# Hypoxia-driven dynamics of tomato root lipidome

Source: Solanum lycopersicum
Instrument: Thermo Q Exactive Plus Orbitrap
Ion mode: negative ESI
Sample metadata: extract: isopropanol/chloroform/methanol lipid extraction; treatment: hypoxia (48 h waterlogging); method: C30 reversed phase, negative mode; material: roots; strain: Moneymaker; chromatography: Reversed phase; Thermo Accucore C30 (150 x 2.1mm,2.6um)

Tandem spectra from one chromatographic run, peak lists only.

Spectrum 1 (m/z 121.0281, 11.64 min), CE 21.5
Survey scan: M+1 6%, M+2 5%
ions <- data.frame(mz_values = c(121.0281, 70.8280, 70.8240, 94.0284, 86.7415, 81.4399),
  intensity_values = c(100, 9, 6, 3, 2, 2))

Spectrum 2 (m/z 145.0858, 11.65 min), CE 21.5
ions <- data.frame(mz_values = c(115.9193, 100.9321, 116.9194, 99.9243, 101.0593, 116.9273, 83.0488, 145.0857, 101.9324),
  intensity_values = c(100, 37, 11, 6, 5, 4, 4, 4, 4))

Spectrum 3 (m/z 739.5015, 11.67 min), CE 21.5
ions <- data.frame(mz_values = c(280.2364, 739.5024, 279.2301, 278.2205, 281.2392, 277.2169, 282.2417, 69.9383, 69.9340, 476.2696),
  intensity_values = c(100, 100, 83, 74, 71, 48, 21, 20, 13, 6))

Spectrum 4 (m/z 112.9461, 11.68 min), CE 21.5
ions <- data.frame(mz_values = c(68.9942),
  intensity_values = c(100))

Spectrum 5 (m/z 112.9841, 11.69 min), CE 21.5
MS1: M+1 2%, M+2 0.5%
ions <- data.frame(mz_values = c(68.9942, 112.9841),
  intensity_values = c(100, 10))

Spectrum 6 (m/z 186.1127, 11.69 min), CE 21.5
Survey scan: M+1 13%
ions <- data.frame(mz_values = c(186.1125, 125.0958, 158.8917, 142.8969, 142.0942, 139.8172, 143.0700, 79.0082),
  intensity_values = c(100, 60, 9, 8, 3, 2, 2, 2))

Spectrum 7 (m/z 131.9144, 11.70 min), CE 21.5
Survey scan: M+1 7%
ions <- data.frame(mz_values = c(115.9193, 100.9324, 99.9242),
  intensity_values = c(100, 5, 5))

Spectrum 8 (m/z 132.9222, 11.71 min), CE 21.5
ions <- data.frame(mz_values = c(115.9193, 132.9221, 100.9321, 116.9195),
  intensity_values = c(100, 19, 6, 4))

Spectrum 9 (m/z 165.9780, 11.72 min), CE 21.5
ions <- data.frame(mz_values = c(165.9780, 123.9922, 66.9440),
  intensity_values = c(100, 2, 2))

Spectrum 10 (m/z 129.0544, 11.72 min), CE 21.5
ions <- data.frame(mz_values = c(85.0278, 99.9244, 101.0227, 126.9528, 70.0468),
  intensity_values = c(100, 48, 30, 24, 24))

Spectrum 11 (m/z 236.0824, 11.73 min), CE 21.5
ions <- data.frame(mz_values = c(176.0242, 178.0398, 103.9186, 236.0842, 87.9243, 91.9301, 174.0078, 76.0036),
  intensity_values = c(100, 98, 41, 31, 21, 18, 17, 15))

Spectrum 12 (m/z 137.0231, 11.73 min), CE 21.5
ions <- data.frame(mz_values = c(137.0231, 93.0330, 71.0906, 87.8960, 87.1158),
  intensity_values = c(100, 83, 69, 15, 14))

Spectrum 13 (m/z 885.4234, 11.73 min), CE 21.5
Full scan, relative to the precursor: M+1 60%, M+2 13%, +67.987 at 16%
ions <- data.frame(mz_values = c(577.1873, 793.4080, 579.2007, 533.1956, 535.2103, 196.0372, 214.0478, 551.2064, 270.9649, 252.9556),
  intensity_values = c(100, 96, 87, 46, 30, 29, 18, 18, 14, 13))

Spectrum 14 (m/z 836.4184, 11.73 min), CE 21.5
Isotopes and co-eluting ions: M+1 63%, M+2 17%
ions <- data.frame(mz_values = c(836.4169, 776.3730, 818.4105, 141.9593, 538.1654, 279.2325, 499.4279, 120.8414, 431.2200, 201.7883),
  intensity_values = c(100, 36, 29, 9, 9, 8, 7, 6, 6, 6))

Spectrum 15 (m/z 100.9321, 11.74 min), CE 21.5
ions <- data.frame(mz_values = c(100.9321, 70.9181, 70.9138, 83.9293),
  intensity_values = c(100, 3, 1, 1))

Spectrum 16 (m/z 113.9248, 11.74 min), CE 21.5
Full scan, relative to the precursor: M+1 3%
ions <- data.frame(mz_values = c(113.9248, 69.9976, 68.9942, 97.9298, 97.9244, 58.0363, 52.0516),
  intensity_values = c(100, 74, 68, 15, 3, 2, 2))

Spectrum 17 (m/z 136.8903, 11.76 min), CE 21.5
ions <- data.frame(mz_values = c(136.8904, 93.0330, 84.0390),
  intensity_values = c(100, 32, 3))

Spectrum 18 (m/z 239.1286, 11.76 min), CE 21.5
ions <- data.frame(mz_values = c(195.1382, 239.1283, 223.0280, 154.0625, 225.2055),
  intensity_values = c(100, 37, 25, 13, 9))

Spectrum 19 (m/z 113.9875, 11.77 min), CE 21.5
ions <- data.frame(mz_values = c(68.9942, 69.9976, 113.9879, 97.9298, 79.8731, 92.9590),
  intensity_values = c(100, 87, 18, 17, 3, 3))

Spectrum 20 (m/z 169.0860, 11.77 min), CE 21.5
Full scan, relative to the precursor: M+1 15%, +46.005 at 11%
ions <- data.frame(mz_values = c(125.0958, 169.0862, 97.0645, 125.0593, 71.0488),
  intensity_values = c(100, 44, 12, 10, 10))

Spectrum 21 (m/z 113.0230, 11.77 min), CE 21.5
ions <- data.frame(mz_values = c(68.9942),
  intensity_values = c(100))

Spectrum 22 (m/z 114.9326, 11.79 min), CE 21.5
ions <- data.frame(mz_values = c(114.9327, 99.9243, 68.9941, 97.9298, 110.0478, 62.9158, 71.0124),
  intensity_values = c(100, 76, 24, 12, 3, 3, 3))

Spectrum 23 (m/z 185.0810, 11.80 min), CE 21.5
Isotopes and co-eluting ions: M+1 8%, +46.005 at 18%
ions <- data.frame(mz_values = c(141.0909, 185.0812, 156.8934, 140.8989, 125.0959, 123.0803, 114.9882, 167.9503),
  intensity_values = c(100, 88, 76, 44, 26, 12, 8, 8))

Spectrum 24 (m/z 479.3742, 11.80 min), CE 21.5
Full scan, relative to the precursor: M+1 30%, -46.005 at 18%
ions <- data.frame(mz_values = c(165.0911, 479.3748, 435.3820, 108.0201, 209.0815, 137.0961, 373.2964, 56.0491, 68.9305),
  intensity_values = c(100, 90, 45, 18, 17, 8, 8, 7, 6))

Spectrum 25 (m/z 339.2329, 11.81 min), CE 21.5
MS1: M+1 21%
ions <- data.frame(mz_values = c(339.2327, 163.1113),
  intensity_values = c(100, 3))

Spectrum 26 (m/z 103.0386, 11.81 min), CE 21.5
ions <- data.frame(mz_values = c(57.0330, 103.0384, 100.9247, 99.9236, 59.0484, 65.8886),
  intensity_values = c(100, 40, 19, 11, 9, 8))

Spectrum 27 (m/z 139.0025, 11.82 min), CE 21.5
ions <- data.frame(mz_values = c(139.0025, 71.0071, 111.0075, 71.0029, 96.9586, 123.0540, 67.0172, 86.9498),
  intensity_values = c(100, 85, 77, 56, 35, 25, 23, 21))

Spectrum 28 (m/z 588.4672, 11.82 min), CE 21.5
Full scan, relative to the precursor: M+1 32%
ions <- data.frame(mz_values = c(588.4668, 170.1613, 533.9293, 351.1773, 117.9495, 296.1414, 261.2971, 341.0211, 127.9932, 50.9449),
  intensity_values = c(100, 11, 11, 11, 10, 9, 9, 9, 8, 7))

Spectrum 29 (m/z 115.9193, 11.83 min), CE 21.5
ions <- data.frame(mz_values = c(115.9193, 99.9243),
  intensity_values = c(100, 11))

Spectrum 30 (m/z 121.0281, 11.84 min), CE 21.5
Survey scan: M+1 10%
ions <- data.frame(mz_values = c(121.0282, 70.8233, 94.0285, 70.8276, 85.0080, 54.1791),
  intensity_values = c(100, 11, 9, 8, 3, 3))

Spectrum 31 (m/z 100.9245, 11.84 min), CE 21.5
ions <- data.frame(mz_values = c(100.9321, 99.9243, 100.9246, 101.0233, 100.8979),
  intensity_values = c(100, 38, 36, 1, 1))

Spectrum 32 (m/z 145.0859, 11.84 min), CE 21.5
ions <- data.frame(mz_values = c(115.9193, 100.9321, 116.9194, 101.0594, 83.0488, 145.0862, 99.9243, 101.9322, 116.9271, 99.0799),
  intensity_values = c(100, 40, 12, 9, 6, 6, 5, 4, 3, 3))

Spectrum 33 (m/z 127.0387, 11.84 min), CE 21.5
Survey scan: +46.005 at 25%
ions <- data.frame(mz_values = c(83.0488, 127.0381, 66.9231, 67.0954),
  intensity_values = c(100, 28, 26, 23))

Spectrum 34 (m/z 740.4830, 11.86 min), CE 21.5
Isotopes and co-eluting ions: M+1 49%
ions <- data.frame(mz_values = c(277.2172, 740.4908, 255.2327, 279.2278, 280.2362, 278.2213, 281.2390, 282.2415, 480.2755, 120.0916),
  intensity_values = c(100, 98, 27, 14, 13, 9, 8, 6, 3, 2))

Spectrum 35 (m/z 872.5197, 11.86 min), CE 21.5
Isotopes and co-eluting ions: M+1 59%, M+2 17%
ions <- data.frame(mz_values = c(158.9744, 115.9193, 100.9321, 69.9358),
  intensity_values = c(100, 39, 17, 15))

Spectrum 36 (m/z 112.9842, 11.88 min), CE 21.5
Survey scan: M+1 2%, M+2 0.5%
ions <- data.frame(mz_values = c(68.9942, 112.9842),
  intensity_values = c(100, 11))

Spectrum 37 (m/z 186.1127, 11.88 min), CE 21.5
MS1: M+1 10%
ions <- data.frame(mz_values = c(186.1127, 125.0959, 158.8920, 142.0941, 142.8968, 97.0646, 117.9164),
  intensity_values = c(100, 64, 9, 5, 4, 4, 2))

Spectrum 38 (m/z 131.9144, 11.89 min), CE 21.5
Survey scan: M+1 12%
ions <- data.frame(mz_values = c(115.9193, 100.9321, 99.9245, 70.8783),
  intensity_values = c(100, 7, 7, 5))

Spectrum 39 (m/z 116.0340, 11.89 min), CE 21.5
ions <- data.frame(mz_values = c(99.9243, 70.4623),
  intensity_values = c(100, 7))

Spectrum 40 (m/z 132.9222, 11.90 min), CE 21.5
ions <- data.frame(mz_values = c(115.9193, 132.9221, 100.9322, 116.9194),
  intensity_values = c(100, 18, 6, 5))

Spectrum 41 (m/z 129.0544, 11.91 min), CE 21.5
ions <- data.frame(mz_values = c(85.0278, 99.9240, 129.0544, 101.0225, 93.0509),
  intensity_values = c(100, 55, 51, 43, 21))

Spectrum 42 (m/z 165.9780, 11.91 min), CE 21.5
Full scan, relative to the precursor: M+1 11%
ions <- data.frame(mz_values = c(165.9779, 112.8863),
  intensity_values = c(100, 2))

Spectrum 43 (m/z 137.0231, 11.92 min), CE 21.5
ions <- data.frame(mz_values = c(137.0233, 93.0331, 71.0896, 60.0924),
  intensity_values = c(100, 88, 72, 12))

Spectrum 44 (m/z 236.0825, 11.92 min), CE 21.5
ions <- data.frame(mz_values = c(178.0398, 176.0246, 103.9187, 236.0831, 91.9300, 174.0088, 145.9293, 73.8870, 57.9944),
  intensity_values = c(100, 87, 50, 33, 32, 32, 19, 14, 13))

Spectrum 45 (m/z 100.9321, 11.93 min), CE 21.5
ions <- data.frame(mz_values = c(100.9321, 57.0331),
  intensity_values = c(100, 1))

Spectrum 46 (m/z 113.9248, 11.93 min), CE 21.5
ions <- data.frame(mz_values = c(113.9249, 68.9942, 69.9976, 97.9298, 67.0062),
  intensity_values = c(100, 40, 34, 10, 1))

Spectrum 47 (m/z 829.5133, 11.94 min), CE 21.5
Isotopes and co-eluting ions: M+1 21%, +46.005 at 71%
ions <- data.frame(mz_values = c(829.5143, 112.9841, 68.9941, 113.9874, 116.9273, 514.0742, 95.9610, 111.0410),
  intensity_values = c(100, 18, 5, 2, 2, 2, 1, 1))

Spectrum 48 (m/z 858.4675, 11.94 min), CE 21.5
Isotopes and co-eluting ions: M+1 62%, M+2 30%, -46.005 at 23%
ions <- data.frame(mz_values = c(144.9223, 115.9193, 100.9321, 144.9587, 70.9371, 112.9838, 572.5990, 683.1898),
  intensity_values = c(100, 71, 24, 10, 8, 3, 2, 2))

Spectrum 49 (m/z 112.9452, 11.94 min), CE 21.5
ions <- data.frame(mz_values = c(68.9942),
  intensity_values = c(100))

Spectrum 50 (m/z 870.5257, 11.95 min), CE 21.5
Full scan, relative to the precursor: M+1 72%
ions <- data.frame(mz_values = c(156.9800, 113.9248, 98.9377, 158.9753),
  intensity_values = c(100, 38, 16, 2))

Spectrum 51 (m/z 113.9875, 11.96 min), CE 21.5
ions <- data.frame(mz_values = c(68.9942, 69.9976, 97.9299, 113.9876, 70.8915, 70.8958, 59.0488, 69.9249, 83.9232),
  intensity_values = c(100, 87, 30, 17, 16, 8, 4, 4, 4))

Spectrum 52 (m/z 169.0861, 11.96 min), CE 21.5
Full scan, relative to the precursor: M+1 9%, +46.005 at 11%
ions <- data.frame(mz_values = c(125.0958, 169.0861, 125.0596, 97.0643, 83.0485, 71.0487, 123.0798, 97.0277, 64.9001),
  intensity_values = c(100, 34, 12, 5, 5, 5, 4, 4, 3))

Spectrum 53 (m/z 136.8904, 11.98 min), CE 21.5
ions <- data.frame(mz_values = c(136.8905, 93.0331, 71.0226, 79.8744),
  intensity_values = c(100, 41, 25, 4))

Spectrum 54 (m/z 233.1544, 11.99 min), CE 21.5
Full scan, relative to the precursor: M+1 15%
ions <- data.frame(mz_values = c(233.1539, 70.8977, 159.0649, 200.9393, 83.0486, 69.9956, 159.1891, 97.0641, 73.1011),
  intensity_values = c(100, 6, 3, 2, 1, 1, 1, 1, 1))

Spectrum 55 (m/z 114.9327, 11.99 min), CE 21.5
ions <- data.frame(mz_values = c(114.9327, 99.9243, 68.9942, 97.9299, 90.9502),
  intensity_values = c(100, 88, 14, 10, 2))

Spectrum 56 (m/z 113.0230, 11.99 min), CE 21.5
ions <- data.frame(mz_values = c(68.9942),
  intensity_values = c(100))

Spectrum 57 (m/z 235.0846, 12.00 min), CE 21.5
ions <- data.frame(mz_values = c(145.0155, 146.9585, 90.9320, 202.9381, 128.9845, 103.9186, 167.1390, 102.9325, 130.0376),
  intensity_values = c(100, 69, 55, 49, 45, 32, 25, 24, 24))

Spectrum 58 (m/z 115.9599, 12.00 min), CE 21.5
ions <- data.frame(mz_values = c(99.9243, 115.9560),
  intensity_values = c(100, 6))

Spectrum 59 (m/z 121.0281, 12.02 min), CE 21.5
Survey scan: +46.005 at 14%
ions <- data.frame(mz_values = c(121.0282, 94.0282, 52.0728, 90.8808),
  intensity_values = c(100, 6, 3, 3))

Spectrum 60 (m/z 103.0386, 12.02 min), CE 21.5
ions <- data.frame(mz_values = c(57.0331, 103.0386, 100.9244, 99.9241, 59.0486),
  intensity_values = c(100, 45, 40, 24, 23))
